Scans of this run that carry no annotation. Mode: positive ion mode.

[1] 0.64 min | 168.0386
84.9604; 100
117.0384; 11
125.9888; 26
138.9931; 9
143.9978; 34
149.0269; 9
150.9691; 13
155.1094; 9
162.0094; 20
168.0393; 12

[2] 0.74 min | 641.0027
180.9411; 73
193.0534; 82
307.9908; 73
331.0623; 82
396.8758; 64
411.3231; 100
456.0085; 64
525.8443; 58
602.0241; 73
622.0241; 87

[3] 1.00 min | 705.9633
348.3496; 5
364.2769; 5
411.8191; 5
439.8553; 5
489.9775; 7
514.8162; 6
622.0342; 7
644.0165; 100
645.0167; 17
705.9737; 12

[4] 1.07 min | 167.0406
84.9607; 100
102.9674; 11
125.9688; 8
126.9735; 5
131.0526; 7
135.0063; 6
143.9957; 6
144.9559; 5
145.0144; 7
162.0070; 23

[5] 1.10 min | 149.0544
97.9901; 18
98.9738; 25
105.0336; 100
106.0297; 25
130.9666; 27
132.1051; 24
133.0031; 15
136.0415; 22
138.0323; 49
139.9754; 15

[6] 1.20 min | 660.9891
232.9860; 94
237.8836; 76
274.9660; 79
350.8494; 79
450.4072; 100
469.8907; 79
538.9715; 94
562.2773; 91
601.7899; 76
622.0225; 100

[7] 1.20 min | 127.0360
81.0334; 3
84.9618; 11
102.9713; 12
108.0418; 3
110.0333; 5
110.0606; 5
120.9798; 3
127.0398; 100

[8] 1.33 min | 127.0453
81.0351; 19
84.0533; 27
84.9601; 100
85.9640; 19
108.0483; 41
109.0285; 48
111.0497; 31
112.9793; 17
116.9767; 27
120.9813; 18

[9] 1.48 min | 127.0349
84.9594; 100
102.9703; 45
109.0264; 16
110.0338; 17
110.0639; 16
116.0039; 16
120.9847; 18

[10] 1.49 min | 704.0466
324.9127; 6
339.9177; 8
383.9327; 8
457.2349; 5
480.0047; 6
589.3892; 6
595.2386; 7
643.9189; 7
644.0067; 100
645.0067; 24

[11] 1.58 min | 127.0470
81.0332; 6
84.9606; 100
101.9096; 7
102.9717; 8
108.0437; 11
109.0311; 6
110.0626; 4
119.0087; 6
120.9789; 11

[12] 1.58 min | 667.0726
229.9514; 12
247.9322; 11
270.0218; 11
358.9607; 10
393.9322; 10
503.9376; 10
602.9647; 10
621.9674; 15
622.0244; 100
623.0317; 28

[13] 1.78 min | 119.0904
78.9849; 23
101.0605; 17
119.0918; 100

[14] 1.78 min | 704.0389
86.0951; 9
110.9789; 9
306.8566; 17
310.9036; 9
334.9513; 9
385.3422; 10
582.0162; 16
622.0339; 20
644.0043; 100
645.0179; 19

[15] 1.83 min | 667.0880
184.9701; 7
287.9464; 9
331.9502; 11
374.0346; 8
389.9417; 9
393.9673; 9
530.5610; 8
620.3843; 8
622.0255; 100
623.0338; 28

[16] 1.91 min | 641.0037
337.1968; 32
379.9403; 29
382.9372; 38
419.4600; 27
427.8202; 37
432.9246; 28
485.8397; 29
582.0142; 44
602.0335; 44
641.0083; 100

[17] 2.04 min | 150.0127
80.9918; 19
99.0070; 22
105.0341; 18
116.9721; 34
127.0330; 29
132.0061; 56
133.1020; 21
141.0936; 28
141.9470; 24
150.0147; 100

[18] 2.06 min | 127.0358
80.0507; 9
84.9607; 100
91.0238; 12
97.0273; 10
108.0443; 10
117.0408; 16

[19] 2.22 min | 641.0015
293.9463; 32
305.9338; 37
309.9541; 39
332.0350; 33
357.0003; 40
447.9451; 36
504.9875; 33
567.9303; 33
602.0154; 44
641.0008; 100

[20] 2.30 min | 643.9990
250.0485; 25
308.9081; 26
310.9775; 23
337.9057; 28
412.1589; 27
467.9859; 26
492.9046; 25
518.0052; 24
602.0228; 44
641.0010; 100

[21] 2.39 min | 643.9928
361.9337; 34
424.0009; 39
436.5338; 39
446.8466; 39
459.4965; 41
544.8575; 39
585.9961; 39
602.0158; 36
602.0706; 37
640.9962; 100

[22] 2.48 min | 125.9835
79.0560; 33
84.9593; 100
85.9643; 25
110.0633; 44
111.0452; 36
120.9795; 33
121.9678; 27

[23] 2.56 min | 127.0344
82.0654; 8
84.9351; 8
84.9610; 100
85.9622; 8
97.9931; 12
99.0421; 14
120.9831; 9

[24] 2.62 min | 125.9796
84.9602; 100
85.0524; 11
102.9694; 22
108.0460; 8
111.9943; 14
116.9700; 11
120.9791; 7
121.9919; 14

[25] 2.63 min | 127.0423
81.0721; 11
84.9615; 31
102.9721; 35
108.0414; 8
120.9834; 16
127.0403; 100

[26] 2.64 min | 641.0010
322.9793; 52
368.8918; 42
376.9170; 41
400.3823; 41
442.4981; 42
521.3517; 41
539.9859; 94
602.0258; 55
622.0170; 61
640.9977; 100

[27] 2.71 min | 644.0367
280.9948; 34
295.8351; 34
296.8584; 44
306.0588; 34
340.2177; 35
472.4059; 42
536.4084; 38
622.0275; 42
641.0086; 100
641.5023; 39

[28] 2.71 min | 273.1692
181.9800; 6
198.0490; 6
199.9251; 12
204.0028; 7
204.9492; 5
218.0480; 5
220.9050; 5
227.0566; 5
252.9623; 6
273.1670; 100

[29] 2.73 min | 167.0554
84.9611; 100
123.0558; 13
125.0881; 13
125.9847; 25
143.9987; 36
146.0301; 5
161.9946; 9

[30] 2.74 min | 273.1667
87.0222; 8
144.9894; 8
166.9983; 12
167.0255; 9
207.9635; 8
211.0483; 9
238.1378; 10
250.9342; 14
263.0887; 10
273.1665; 100

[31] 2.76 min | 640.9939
237.0262; 55
273.9854; 43
281.1061; 43
283.0879; 100
350.9328; 52
410.4786; 60
465.3873; 52
515.9183; 45
549.4815; 50
625.7671; 45

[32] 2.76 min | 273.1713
138.9202; 12
140.0667; 7
167.0242; 7
204.8874; 7
205.0041; 11
218.1217; 8
231.0859; 9
242.0747; 11
248.0177; 7
273.1674; 100

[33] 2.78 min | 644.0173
206.9383; 50
293.1613; 52
325.9214; 50
336.3199; 57
348.3614; 55
453.3848; 48
462.2894; 50
473.8089; 53
478.7710; 55
622.0253; 100

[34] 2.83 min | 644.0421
280.0273; 54
414.3206; 51
418.8968; 81
473.4615; 61
477.9233; 73
534.5153; 64
537.4059; 63
602.0206; 100
622.0380; 56
641.0162; 85

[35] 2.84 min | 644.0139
277.0835; 5
313.9910; 5
358.9238; 6
472.0094; 6
526.4404; 5
535.7327; 5
592.2932; 5
622.0309; 6
640.9990; 14
644.0114; 100

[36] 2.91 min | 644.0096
188.9182; 7
541.9932; 7
563.8566; 7
601.9771; 6
602.0188; 10
603.0248; 7
622.0322; 12
641.0342; 12
641.5067; 9
644.0065; 100

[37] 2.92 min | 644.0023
354.9667; 5
379.9545; 6
383.0051; 4
433.0312; 4
553.8768; 5
602.0381; 5
641.0096; 11
641.4991; 8
642.2635; 4
644.0080; 100

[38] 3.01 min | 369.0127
195.0168; 53
247.9305; 100
262.9837; 58
278.9148; 50
316.0037; 80
316.9082; 77
329.1748; 48
338.0103; 68
339.2145; 88
358.0130; 83

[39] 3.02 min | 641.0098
186.0730; 35
311.8070; 46
339.1809; 42
455.8956; 42
472.8986; 38
544.1469; 39
557.5930; 37
595.8970; 37
617.0441; 45
622.0242; 100

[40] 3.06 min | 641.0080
138.0259; 29
214.9138; 43
320.9260; 29
358.8774; 35
388.9240; 32
428.2716; 48
486.2384; 42
567.6241; 40
602.0227; 69
641.0117; 100

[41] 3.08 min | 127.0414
84.9597; 74
85.9458; 8
85.9645; 10
100.0776; 5
102.9688; 14
109.0288; 5
120.9579; 7
120.9800; 7
127.0383; 100

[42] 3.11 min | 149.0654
99.0035; 6
102.0113; 6
114.9520; 10
120.0187; 9
130.0855; 8
131.9141; 6
132.0023; 22
137.0231; 7
149.0625; 100

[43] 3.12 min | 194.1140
89.0583; 7
106.8766; 8
113.0606; 7
114.9737; 8
135.0427; 20
159.0184; 7
170.9483; 8
172.9412; 8
185.0434; 9
194.1179; 100

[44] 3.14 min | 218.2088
84.9646; 13
153.9137; 8
159.0024; 8
172.9533; 14
193.0118; 8
193.9924; 8
194.9422; 8
204.0644; 17
212.9910; 8
218.2108; 100

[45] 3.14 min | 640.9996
308.9375; 59
434.4205; 67
441.2227; 57
444.0168; 76
499.0010; 59
535.8925; 57
560.8874; 61
583.0301; 65
622.0330; 100
623.2497; 59

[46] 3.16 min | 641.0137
185.0386; 19
286.9492; 17
298.9362; 21
349.0904; 17
394.8934; 17
431.5017; 23
560.3696; 19
578.0659; 18
608.8564; 18
641.0051; 100

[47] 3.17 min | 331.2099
141.9905; 11
147.0005; 8
149.0591; 61
225.0606; 8
259.0588; 9
268.9248; 8
287.0015; 10
326.9539; 9
329.1840; 11
331.2096; 100

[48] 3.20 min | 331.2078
109.0632; 2
149.0591; 17
218.1213; 2
235.0438; 2
283.0894; 2
288.9143; 2
289.9354; 2
304.2130; 2
329.1920; 11
331.2087; 100

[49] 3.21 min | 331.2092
149.0607; 14
172.0002; 2
189.9586; 2
206.0034; 2
221.0312; 2
313.3632; 2
322.0007; 2
328.1530; 2
329.1899; 15
331.2080; 100

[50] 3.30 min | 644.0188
161.9971; 6
208.9886; 6
272.9549; 6
321.9547; 8
331.1119; 10
353.3972; 6
593.2449; 10
640.9398; 6
642.0111; 6
644.0106; 100

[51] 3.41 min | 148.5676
106.0151; 100
130.0859; 61
132.0013; 100

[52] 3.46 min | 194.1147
133.0995; 8
135.0236; 8
135.0477; 42
138.9963; 8
140.9936; 13
164.9815; 10
170.9696; 13
173.0224; 11
183.0604; 10
194.1168; 100

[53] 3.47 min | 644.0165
170.9906; 5
192.8965; 6
488.4382; 6
570.7825; 6
571.1126; 6
588.5421; 5
602.0146; 13
604.2213; 6
634.2397; 6
644.0157; 100

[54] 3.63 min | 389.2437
167.0330; 35
169.0084; 48
193.0089; 58
212.9150; 37
213.1458; 33
263.0462; 33
337.9382; 33
340.0258; 33
386.9391; 34
387.2332; 100

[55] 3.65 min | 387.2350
139.1413; 9
175.1293; 12
196.0282; 11
218.9466; 12
247.0146; 9
362.0332; 10
367.0197; 11
369.0132; 8
369.2513; 11
387.2368; 100

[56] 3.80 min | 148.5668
88.9545; 57
97.0320; 47
102.0926; 57
104.0112; 47
105.0341; 100
106.0452; 96
115.9559; 45
122.0194; 53
135.0233; 47
147.0240; 89

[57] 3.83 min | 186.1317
77.0052; 14
125.9893; 9
127.0942; 38
141.0011; 14
145.1042; 25
148.0211; 9
163.1156; 100
180.0188; 11
181.1275; 33
186.1331; 27

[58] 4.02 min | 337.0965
116.0175; 53
154.0152; 60
157.0183; 71
187.1042; 53
234.0200; 71
251.1348; 56
267.1533; 60
303.0453; 56
318.1506; 60
335.2253; 100

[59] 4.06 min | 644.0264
132.9375; 97
136.9244; 91
196.9596; 81
235.0633; 81
297.1409; 88
422.3564; 97
433.4160; 91
441.0535; 100
540.1207; 94
561.9680; 97

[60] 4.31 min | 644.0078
188.9195; 7
215.0379; 7
254.9334; 7
405.2050; 8
442.9951; 7
459.0034; 6
522.7118; 7
526.9727; 7
598.9188; 7
644.0160; 100

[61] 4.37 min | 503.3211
283.9807; 7
336.1975; 11
358.8576; 7
407.9672; 8
431.4940; 11
460.0121; 13
469.2956; 11
483.8955; 8
485.3163; 7
503.3190; 100

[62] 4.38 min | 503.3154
143.1196; 15
235.0315; 14
303.0047; 15
332.9468; 16
339.2067; 14
359.9037; 14
444.0176; 14
456.9907; 19
457.4644; 14
503.3170; 100

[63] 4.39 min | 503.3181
140.0704; 6
184.1232; 5
213.1631; 7
218.0400; 5
272.9174; 7
295.1086; 7
364.9803; 6
375.9612; 6
402.4946; 8
503.3206; 100

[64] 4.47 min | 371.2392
195.0282; 9
254.9323; 9
288.9904; 9
329.0167; 9
349.0048; 27
354.8551; 11
358.0060; 22
360.0050; 14
369.3495; 12
371.2401; 100

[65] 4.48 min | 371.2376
211.2025; 8
230.9308; 9
243.9379; 10
271.0825; 8
271.9284; 8
297.9951; 10
329.0083; 10
350.0013; 8
358.0154; 13
371.2402; 100

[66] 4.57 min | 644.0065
240.1078; 9
322.3713; 10
325.9944; 9
386.9989; 13
418.9254; 9
426.1974; 10
493.3823; 10
538.5215; 11
641.0142; 13
644.0114; 100

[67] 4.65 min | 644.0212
397.9959; 8
474.0757; 10
502.8209; 11
541.0284; 10
554.4703; 10
557.9761; 9
568.0121; 13
602.0477; 11
622.0373; 14
644.0179; 100

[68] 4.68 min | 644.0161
337.2043; 9
392.3687; 9
476.9207; 9
515.0375; 8
540.4809; 11
583.0190; 8
597.1288; 10
622.0201; 11
642.3312; 9
644.0110; 100

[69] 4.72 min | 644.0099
90.0689; 10
221.9843; 12
326.0105; 11
423.1390; 8
477.8657; 9
503.7704; 12
548.1495; 9
589.5536; 8
622.0344; 8
644.0126; 100

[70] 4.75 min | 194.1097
114.0565; 27
119.0013; 42
134.9653; 19
135.0449; 100
141.9721; 20
143.9971; 35
153.0927; 31
156.9294; 27

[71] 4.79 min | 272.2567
88.0746; 43
102.0928; 37
106.0880; 81
180.9032; 27
230.2342; 25
254.2440; 97
255.2369; 25
256.2631; 100
257.2674; 52
270.2853; 32

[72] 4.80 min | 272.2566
146.9958; 24
148.0932; 27
211.9912; 23
213.0345; 25
222.9448; 31
231.1407; 24
242.9181; 22
254.2543; 100
255.2501; 36
258.9916; 30

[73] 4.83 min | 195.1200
74.9332; 75
99.9871; 72
128.9861; 60
135.0420; 100
135.9222; 60
177.0925; 62
184.1728; 97
189.0219; 70
190.9684; 65
195.1189; 75

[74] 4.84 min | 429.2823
161.1346; 9
169.0731; 10
203.9810; 10
223.0319; 17
262.7245; 9
273.2562; 9
373.0416; 10
386.8882; 9
396.3011; 10
429.2824; 100

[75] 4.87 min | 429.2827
127.0378; 9
192.9447; 10
245.0496; 9
337.2039; 14
344.9301; 8
379.8737; 9
390.9734; 10
409.4581; 10
413.1596; 11
429.2839; 100

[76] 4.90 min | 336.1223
180.9797; 58
189.0101; 63
189.0530; 63
198.0050; 79
202.0134; 63
219.9855; 100
227.0921; 65
255.0762; 79
267.8912; 60
311.0645; 77

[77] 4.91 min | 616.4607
117.0913; 64
245.9367; 92
274.9320; 56
287.9470; 53
331.9545; 75
455.9887; 63
475.9891; 55
540.0043; 100
599.4374; 51
616.4568; 81

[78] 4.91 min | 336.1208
117.0967; 21
141.0895; 15
170.9992; 16
198.9297; 16
211.0398; 16
223.1646; 19
309.1010; 17
317.0277; 16
331.2121; 31
336.1252; 100

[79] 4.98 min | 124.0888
84.9492; 10
90.9475; 6
109.0435; 9
117.9368; 13
124.0870; 100

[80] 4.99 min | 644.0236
206.9222; 97
256.9639; 97
292.9041; 79
340.9831; 91
356.9982; 82
444.9095; 97
597.9387; 79
603.0247; 79
619.9935; 85
640.9995; 100

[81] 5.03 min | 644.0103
185.0892; 8
207.7908; 8
290.9397; 9
349.0564; 8
350.0659; 12
466.7823; 11
528.0411; 8
578.9750; 10
601.0234; 12
644.0106; 100

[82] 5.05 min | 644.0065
214.8824; 13
263.0764; 12
330.0935; 10
376.7639; 9
480.7773; 9
495.8628; 9
549.6874; 9
574.0210; 13
598.0380; 9
644.0112; 100

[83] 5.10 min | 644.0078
147.0132; 8
155.0164; 8
182.0606; 9
232.9163; 7
283.9611; 8
476.9545; 8
554.8192; 10
557.0269; 11
601.9628; 7
644.0091; 100

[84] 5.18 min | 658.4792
101.0960; 8
115.0755; 11
117.0909; 100
118.0932; 7
175.1312; 52
176.1387; 7
209.1209; 6
233.1716; 15
291.2157; 24
658.4872; 22

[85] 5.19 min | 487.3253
159.0128; 8
237.9729; 9
291.9348; 8
317.0959; 8
412.0952; 9
426.8133; 12
435.1295; 8
485.0534; 9
485.3745; 10
487.3265; 100

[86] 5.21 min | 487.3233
99.0482; 10
212.9385; 7
370.9646; 8
395.0676; 9
412.4100; 7
424.9413; 7
445.2732; 13
454.5409; 7
469.1043; 6
487.3230; 100

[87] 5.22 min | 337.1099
110.9737; 3
121.0247; 3
184.9814; 3
215.0837; 4
224.9470; 3
243.9581; 3
282.9095; 3
295.9181; 3
335.2062; 3
337.1060; 100

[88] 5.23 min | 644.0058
136.9218; 11
146.0953; 11
205.0435; 11
330.0950; 11
377.3215; 10
525.1822; 9
542.9991; 10
583.4993; 10
602.4108; 12
644.0130; 100

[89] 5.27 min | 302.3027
106.0830; 8
195.0342; 6
203.9422; 6
211.0172; 7
212.9108; 7
245.0682; 13
247.1723; 6
262.0866; 8
285.1819; 7
302.3040; 100

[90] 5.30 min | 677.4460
147.0991; 11
241.0334; 10
295.9437; 9
296.0475; 12
477.3019; 10
614.9857; 18
626.7261; 10
629.9571; 11
640.9243; 10
677.4443; 100

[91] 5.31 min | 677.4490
159.1108; 7
175.1447; 6
237.0562; 5
466.1127; 5
517.1451; 6
551.1335; 6
630.0117; 6
652.9667; 5
674.4877; 6
677.4446; 100

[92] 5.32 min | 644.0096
102.0682; 14
196.0236; 9
264.2665; 8
438.9437; 9
442.8650; 9
465.0933; 12
514.5670; 9
525.3061; 8
563.8560; 11
644.0057; 100

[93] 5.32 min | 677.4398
209.1500; 8
214.8784; 8
230.9193; 8
299.0539; 7
347.2024; 7
359.2610; 8
489.5152; 8
568.9902; 10
652.1069; 7
677.4465; 100

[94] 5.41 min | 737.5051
184.0751; 5
339.1054; 3
346.1989; 3
349.0331; 4
576.9506; 3
670.5265; 3
710.8616; 4
720.8878; 3
735.0665; 3
737.4982; 100

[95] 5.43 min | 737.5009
184.0737; 2
324.9471; 1
431.2467; 2
438.1794; 1
626.4853; 2
702.0135; 2
703.3444; 2
734.5479; 2
735.4614; 2
737.5020; 100

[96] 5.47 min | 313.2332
110.0978; 10
114.0530; 8
149.0587; 78
150.0656; 8
217.0820; 10
232.0035; 21
232.0316; 11
246.9561; 8
295.2193; 9
313.2364; 100

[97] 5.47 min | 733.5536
118.0939; 86
169.9055; 72
177.1396; 86
291.2216; 92
326.2091; 75
354.9839; 78
397.6744; 78
548.8970; 72
624.2308; 72
695.2021; 100

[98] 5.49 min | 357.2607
101.9459; 9
118.9977; 8
173.0102; 10
229.9066; 11
327.1968; 9
330.0127; 11
341.2519; 18
355.1886; 9
355.2847; 27
357.2653; 100

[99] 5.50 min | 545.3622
154.9969; 11
177.1201; 11
214.1634; 11
285.1564; 9
285.9577; 10
499.4964; 11
502.5334; 11
503.1230; 9
504.3145; 9
545.3643; 100

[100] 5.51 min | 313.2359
80.9472; 7
105.0312; 8
133.1015; 8
149.0602; 43
158.9963; 11
166.0397; 8
289.1119; 10
291.1150; 10
296.9614; 9
313.2335; 100

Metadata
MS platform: impact
Run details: method: C18 reverse phase, ESI positive, Maxis Impact HD; run type: blank
Project: Malawi Legume Study
